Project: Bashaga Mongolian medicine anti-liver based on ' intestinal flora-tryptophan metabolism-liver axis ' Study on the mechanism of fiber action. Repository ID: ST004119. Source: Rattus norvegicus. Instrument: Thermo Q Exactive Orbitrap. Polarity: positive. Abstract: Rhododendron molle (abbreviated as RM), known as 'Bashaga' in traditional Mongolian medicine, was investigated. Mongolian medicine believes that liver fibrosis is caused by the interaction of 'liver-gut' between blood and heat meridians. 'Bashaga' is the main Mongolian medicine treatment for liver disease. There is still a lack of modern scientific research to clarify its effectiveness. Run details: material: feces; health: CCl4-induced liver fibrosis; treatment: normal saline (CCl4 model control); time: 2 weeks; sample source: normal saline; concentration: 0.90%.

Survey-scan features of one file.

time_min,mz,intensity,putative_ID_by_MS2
11.09,123.0794,3.5e6,
11.09,509.3564,2.3e6,
11.09,514.3113,2.3e6,
11.13,956.6516,7.5e6,
11.13,961.6075,5.1e6,
11.16,112.0184,7.9e6,
11.16,912.6255,7.5e6,
11.16,485.3605,6.9e6,
11.16,917.5807,6.7e6,
11.16,555.3983,2.3e6,
11.16,645.4702,2.2e6,
11.20,868.5989,8.2e6,
11.20,873.5543,7.2e6,
11.20,824.5725,5.8e6,
11.20,829.5279,5.1e6,
11.20,533.3847,3.2e6,
11.20,535.8630,2.5e6,
11.23,785.5017,3.6e6,
11.23,780.5463,3.0e6,
11.23,513.8496,2.3e6,
11.27,427.3573,1.2e7,
11.27,409.3467,1.1e7,C29H45O+
11.27,741.4755,3.2e6,
11.27,960.6831,3.0e6,
11.27,736.5202,2.6e6,
11.31,124.0873,1.6e7,C6H10N3+
11.31,406.3294,8.3e6,
11.31,916.6569,5.7e6,
11.31,338.3418,5.2e6,C22H43NO [M+H]+
11.31,445.3680,2.2e6,C29H49O3+
11.31,921.6122,2.2e6,
11.31,697.4497,2.2e6,
11.31,378.3369,2.1e6,
11.34,872.6306,4.7e6,
11.38,828.6040,7.0e6,
11.38,144.9823,6.2e6,
11.41,784.5777,7.2e6,
11.41,789.5330,3.1e6,
11.45,740.5516,4.7e6,
11.48,696.5253,3.9e6,
